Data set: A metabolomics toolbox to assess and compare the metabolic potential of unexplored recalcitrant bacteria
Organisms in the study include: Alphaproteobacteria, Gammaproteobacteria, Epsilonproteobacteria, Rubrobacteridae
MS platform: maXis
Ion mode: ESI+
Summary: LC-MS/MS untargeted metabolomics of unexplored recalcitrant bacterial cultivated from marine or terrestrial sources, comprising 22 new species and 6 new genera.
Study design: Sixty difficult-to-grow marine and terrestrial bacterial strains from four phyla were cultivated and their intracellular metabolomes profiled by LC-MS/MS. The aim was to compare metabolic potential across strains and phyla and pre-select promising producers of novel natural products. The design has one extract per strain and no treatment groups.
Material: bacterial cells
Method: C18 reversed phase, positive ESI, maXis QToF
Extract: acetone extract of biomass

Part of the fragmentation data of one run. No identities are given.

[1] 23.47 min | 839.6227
90.977 230, 158.965 49, 226.952 246, 294.941 32, 362.927 172, 430.915 120, 431.917 19, 498.901 17, 839.622 999

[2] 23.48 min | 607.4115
90.976 13, 129.988 10, 226.952 31, 227.201 10, 265.964 36, 576.384 27, 576.888 11, 605.425 29, 607.411 999

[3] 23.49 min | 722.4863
90.977 20, 158.964 14, 226.952 24, 309.280 12, 585.398 18, 585.899 15, 720.472 13, 720.972 13, 722.487 999

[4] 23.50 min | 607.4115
90.976 10, 129.987 9, 226.952 19, 227.201 13, 265.964 35, 309.278 6, 575.374 8, 576.385 11, 605.426 20, 607.410 999

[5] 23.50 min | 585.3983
584.374 10, 585.398 999

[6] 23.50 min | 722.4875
90.977 20, 226.953 24, 722.486 999

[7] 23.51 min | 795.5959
90.977 34, 226.952 46, 795.596 999

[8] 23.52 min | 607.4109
226.952 11, 227.201 10, 265.963 14, 309.278 8, 575.378 9, 575.878 9, 576.384 10, 605.425 16, 607.411 999

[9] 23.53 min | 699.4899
90.976 57, 120.003 59, 226.952 165, 312.228 39, 362.927 35, 427.254 44, 669.479 201, 670.484 102, 671.483 28, 699.489 999

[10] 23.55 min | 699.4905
62.982 20, 120.003 70, 226.952 41, 312.229 36, 427.255 37, 457.266 26, 669.479 233, 670.483 93, 671.485 22, 699.489 999

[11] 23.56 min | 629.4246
227.202 10, 309.281 7, 598.402 7, 629.424 999

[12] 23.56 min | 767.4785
120.004 106, 312.228 72, 427.255 96, 669.480 85, 699.491 999, 700.495 405, 701.496 103, 721.472 100, 765.506 91, 765.540 53

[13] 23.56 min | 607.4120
575.374 23, 575.878 13, 576.387 13, 605.425 46, 607.411 999

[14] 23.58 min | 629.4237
227.201 12, 309.280 10, 598.400 10, 629.424 999

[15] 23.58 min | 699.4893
62.981 22, 120.003 74, 286.212 18, 312.228 44, 427.254 41, 457.265 19, 669.480 269, 670.483 95, 671.483 22, 699.490 999

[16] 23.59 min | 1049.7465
769.506 18, 1049.748 999

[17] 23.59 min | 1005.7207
725.483 13, 1005.722 999

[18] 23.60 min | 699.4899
62.982 22, 120.003 76, 286.211 19, 312.228 38, 427.254 40, 457.266 18, 669.480 245, 670.482 102, 671.485 26, 699.490 999

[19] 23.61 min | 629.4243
227.202 12, 309.279 9, 598.399 12, 598.900 8, 629.424 999

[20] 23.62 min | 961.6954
961.694 999

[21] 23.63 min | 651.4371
227.203 13, 308.259 25, 309.277 13, 649.449 32, 651.437 999

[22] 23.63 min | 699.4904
62.982 18, 120.004 80, 286.213 17, 287.197 16, 312.229 34, 427.254 43, 669.479 265, 670.481 102, 671.486 23, 699.490 999

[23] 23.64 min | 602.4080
602.409 999

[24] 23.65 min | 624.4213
624.421 999

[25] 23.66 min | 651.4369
227.201 16, 308.259 19, 309.278 11, 649.449 19, 651.437 999

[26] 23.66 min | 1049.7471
767.492 17, 771.521 13, 1049.747 999

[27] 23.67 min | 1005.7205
699.490 10, 1005.722 999

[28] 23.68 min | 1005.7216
427.256 8, 699.492 7, 767.474 7, 795.486 6, 1005.721 999

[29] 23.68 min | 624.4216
624.422 999

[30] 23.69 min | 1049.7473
767.495 12, 771.524 13, 839.515 8, 1049.747 999

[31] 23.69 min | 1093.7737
427.254 10, 811.520 19, 812.522 16, 815.552 28, 816.552 10, 1093.774 999

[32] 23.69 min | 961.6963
699.488 12, 961.695 999

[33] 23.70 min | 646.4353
227.203 9, 307.262 9, 580.397 13, 580.895 10, 646.435 999

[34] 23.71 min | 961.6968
699.491 19, 961.697 999

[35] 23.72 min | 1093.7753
427.255 15, 811.517 23, 812.526 14, 815.552 32, 1093.773 999

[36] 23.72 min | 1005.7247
90.978 10, 427.256 12, 699.487 22, 1005.722 999

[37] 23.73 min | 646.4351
580.396 8, 612.419 8, 646.435 999

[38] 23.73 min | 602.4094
226.952 15, 265.964 13, 602.409 999

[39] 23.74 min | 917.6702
90.977 17, 226.952 18, 917.669 999

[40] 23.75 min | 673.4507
90.977 14, 226.953 28, 227.202 25, 265.962 26, 673.451 999

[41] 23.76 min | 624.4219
90.977 8, 226.951 9, 621.928 9, 624.421 999

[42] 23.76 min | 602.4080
90.977 14, 226.953 25, 599.911 12, 602.409 999

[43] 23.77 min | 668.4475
226.951 22, 227.200 18, 307.263 12, 602.409 23, 602.911 18, 634.438 18, 634.935 17, 668.448 999

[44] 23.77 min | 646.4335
580.395 14, 612.422 20, 646.435 999

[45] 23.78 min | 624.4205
226.952 9, 621.926 8, 624.421 999

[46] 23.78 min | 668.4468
226.952 9, 227.200 8, 307.264 15, 602.409 12, 602.910 15, 634.433 16, 634.937 17, 635.436 10, 668.447 999

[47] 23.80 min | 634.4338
90.977 191, 158.964 55, 226.952 465, 294.940 40, 362.927 109, 598.395 45, 602.407 89, 602.908 51, 632.445 55, 634.434 999

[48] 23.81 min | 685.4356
226.952 11, 682.956 15, 683.459 11, 685.435 999

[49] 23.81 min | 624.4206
90.977 5, 226.950 8, 621.927 7, 624.421 999

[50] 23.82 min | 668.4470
226.951 13, 307.265 12, 602.409 19, 602.910 16, 633.931 8, 634.432 19, 634.937 16, 668.447 999

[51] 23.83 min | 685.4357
683.457 6, 685.435 999

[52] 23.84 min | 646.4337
309.278 5, 644.442 7, 646.434 999

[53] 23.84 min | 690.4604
226.952 16, 227.200 22, 307.264 24, 624.418 46, 624.921 37, 656.448 57, 656.951 22, 657.455 16, 688.445 48, 690.461 999

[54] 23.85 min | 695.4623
226.950 25, 227.200 28, 309.279 21, 624.925 23, 693.473 26, 695.463 999

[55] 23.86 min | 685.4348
307.263 8, 682.953 6, 685.435 999

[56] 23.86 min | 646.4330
309.279 7, 643.945 6, 644.443 6, 646.434 999

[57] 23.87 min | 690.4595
226.951 11, 227.201 15, 307.263 26, 624.423 26, 624.923 21, 656.448 35, 656.948 28, 657.451 11, 688.443 27, 690.460 999

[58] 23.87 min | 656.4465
620.412 17, 620.911 16, 624.421 92, 624.923 75, 625.425 24, 654.434 23, 654.460 25, 654.929 28, 656.447 999

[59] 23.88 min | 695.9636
226.952 50, 693.479 69, 695.965 999

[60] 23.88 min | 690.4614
226.952 12, 307.264 19, 624.419 19, 624.926 15, 655.947 9, 656.448 30, 656.950 24, 657.452 12, 688.446 10, 690.461 999
